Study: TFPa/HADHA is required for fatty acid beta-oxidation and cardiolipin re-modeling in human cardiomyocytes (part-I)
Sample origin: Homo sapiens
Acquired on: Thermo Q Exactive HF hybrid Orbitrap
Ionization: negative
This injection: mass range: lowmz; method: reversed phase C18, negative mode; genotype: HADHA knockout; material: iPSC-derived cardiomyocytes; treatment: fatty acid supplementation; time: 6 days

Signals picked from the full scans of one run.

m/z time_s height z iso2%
221.6455 267 1.9e5 - -
736.4937 267 1.8e5 - -
521.3852 267 1.7e5 - -
885.0919 267 1.3e5 3 -
212.0204 268 7.9e5 - -
889.5622 268 4.0e5 - -
212.1308 269 8.2e5 - -
383.1745 269 1.8e5 - -
403.3066 269 1.7e5 - -
212.9256 269 1.6e5 - -
155.0703 269 1.4e5 - -
699.4979 269 1.2e5 - -
839.5651 269 4.6e5 - -
821.4294 269 1.8e5 - -
215.8995 269 1.6e5 - -
508.3750 269 1.5e5 - -
864.5771 270 1.0e6 1 14
465.3273 270 1.5e5 - -
120.0555 270 3.7e5 - -
850.5613 270 2.5e5 1 -
801.5499 270 2.1e5 - -
671.4666 270 1.7e5 - -
208.3501 270 1.5e5 - -
465.4313 270 1.4e5 - -
286.1116 270 1.4e5 - -
369.1590 270 1.3e5 - -
114.9350 271 2.3e5 - -
171.1018 271 1.3e5 - -
825.5671 271 8.5e5 - -
878.2170 271 2.2e5 - -
186.8797 271 1.5e5 - -
829.5232 271 1.5e5 - -
223.0278 271 7.4e5 - -
165.0399 271 5.3e5 - -
240.0583 271 2.6e5 - -
832.5119 271 2.5e5 - -
877.2154 271 2.3e5 - -
445.3692 271 1.8e5 - -
943.5537 271 1.4e5 - -
121.0283 271 1.3e5 - -
297.0471 271 1.3e5 - -
313.0784 272 8.4e5 1 -
302.0886 272 2.7e5 - -
241.0562 272 2.1e5 - -
198.0587 272 1.9e5 - -
879.2166 272 1.7e5 - -
908.5650 273 1.4e5 - -
212.1281 273 5.6e5 - -
858.5275 273 3.2e5 1 24
117.0446 273 1.4e5 - -
115.0289 273 1.4e5 - -
737.4970 274 2.4e5 - -
816.5323 274 1.2e5 - -
712.4932 274 1.2e5 - -
136.8905 274 4.4e5 - -
493.3592 274 3.4e5 - -
845.5562 274 2.2e5 1 -
135.8936 274 1.6e5 - -
256.0829 274 1.2e5 - -
212.1333 275 7.0e5 1 -
212.0208 275 6.2e5 - -
212.0486 275 1.6e5 - -
304.2427 275 1.3e5 - -
369.2410 275 1.2e5 - -
871.5717 275 7.4e5 1 -
736.4935 275 5.1e5 - -
118.0398 275 4.7e5 - -
808.5132 275 3.4e5 1 -
367.2439 275 2.5e5 - -
114.9350 275 2.4e5 - -
212.9242 275 1.2e5 - -
134.8935 276 9.4e5 - -
873.5464 276 3.7e5 1 12
808.5721 276 3.2e5 1 -
794.5330 276 1.8e5 1 -
171.1381 276 1.4e5 - -
797.5348 276 8.9e5 1 27
212.0145 276 4.2e5 - -
824.5467 276 2.2e5 - -
813.5477 276 2.1e5 - -
843.5860 277 2.4e5 1 -
851.5819 277 1.7e5 - -
739.5386 277 1.2e5 - -
353.3426 277 1.0e6 1 -
694.4829 277 1.5e5 - -
800.5467 278 5.8e5 1 -
190.3955 278 3.6e5 - -
212.0933 278 3.2e5 - -
190.4010 278 2.0e5 - -
190.6464 278 1.8e5 - -
687.5429 278 1.0e6 1 10
737.5378 278 4.5e5 1 -
212.0590 278 3.4e5 - -
829.5701 278 2.6e5 1 -
897.5881 278 1.9e5 1 -
821.5565 278 2.6e5 - -
212.1335 279 6.3e5 1 -
288.0308 279 1.8e5 - -
345.1377 279 1.7e5 - -
417.3222 279 1.4e5 - -
212.0977 280 1.9e5 - -
864.5736 281 3.8e5 1 -
969.5700 281 2.3e5 - -
834.5883 281 1.8e5 1 -
121.0395 281 1.6e5 - -
135.8936 281 2.2e5 - -
136.8905 282 5.6e5 - -
272.0961 282 1.3e5 - -
508.3757 282 2.3e5 - -
465.3267 282 1.7e5 - -
212.9274 282 1.6e5 - -
102.9307 282 1.5e5 - -
122.9683 282 1.5e5 - -
619.4619 282 1.4e5 - -
352.2127 282 1.3e5 - -
799.5506 283 8.7e5 - -
101.9325 283 8.1e5 - -
220.0197 283 6.1e5 - -
740.5015 283 4.3e5 1 -
869.5560 283 3.3e5 1 -
866.5915 283 2.7e5 - -
434.3384 283 2.3e5 - -
852.5777 283 2.3e5 - -
850.5598 283 2.1e5 - -
508.3504 283 1.9e5 - -
473.2828 283 1.9e5 - -
222.0166 283 1.8e5 - -
851.5783 283 1.6e5 - -
123.0109 283 1.5e5 - -
222.1491 283 1.5e5 - -
199.0064 283 1.4e5 - -
126.3438 283 1.2e5 - -
221.8915 283 6.0e5 - -
221.8983 283 3.4e5 - -
891.5797 283 3.3e5 - -
222.1426 283 3.2e5 - -
911.5670 283 3.2e5 1 -
672.4164 283 3.0e5 - -
692.5240 283 2.7e5 - -
577.4147 283 2.3e5 - -
797.5445 283 2.1e5 - -
112.9844 283 1.9e5 - -
899.5646 284 7.3e5 1 -
768.5574 284 6.7e5 1 -
824.5455 284 4.3e5 - -
481.3306 284 2.8e5 - -
784.5145 284 2.7e5 - -
858.5281 284 2.5e5 - -
184.0427 284 6.9e5 - -
304.2488 284 2.4e5 - -
808.5135 284 1.3e5 - -
203.3871 284 1.1e6 - -
735.5199 284 9.4e5 - -
159.9746 284 9.2e5 - -
686.4773 284 9.1e5 1 -
773.5810 284 8.3e5 1 -
433.3355 284 8.1e5 - -
203.3931 284 5.3e5 - -
748.5227 284 4.9e5 - -
912.4710 284 4.4e5 - -
298.1299 284 4.0e5 - -
297.1530 284 3.9e5 - -
156.9800 284 3.8e5 - -
265.1480 284 3.5e5 - -
834.5830 284 3.5e5 - -
722.5062 284 3.2e5 - -
117.9274 284 3.1e5 - -
671.4664 284 3.1e5 - -
209.1365 284 3.0e5 - -
304.2429 284 2.9e5 - -
697.4821 284 2.5e5 - -
166.0320 284 2.4e5 - -
805.5520 284 2.3e5 - -
445.3538 284 2.2e5 - -
373.3141 284 1.4e5 - -
226.0903 284 1.2e5 - -
507.3755 285 7.4e5 - -
132.0191 285 5.2e5 - -
101.5099 285 4.1e5 - -
160.9728 285 3.0e5 - -
244.0645 285 9.5e5 - -
588.4770 286 2.3e5 - -
681.5088 286 1.6e5 - -
212.0171 286 8.5e5 1 -
766.5165 286 4.2e5 1 43
127.0001 287 8.4e5 - -
136.8905 287 6.8e5 - -
493.3592 287 3.2e5 1 -
164.0456 287 2.3e5 - -
135.8937 287 1.9e5 - -
255.0725 287 1.8e5 - -
132.8990 287 1.4e5 - -
420.3228 287 1.4e5 - -
793.5353 287 1.3e5 - -
148.0505 287 1.2e5 - -
136.0505 287 1.2e5 - -
344.1354 287 7.2e5 1 -
763.5120 287 3.8e5 1 -
858.5497 287 2.3e5 - -
302.0886 287 2.3e5 - -
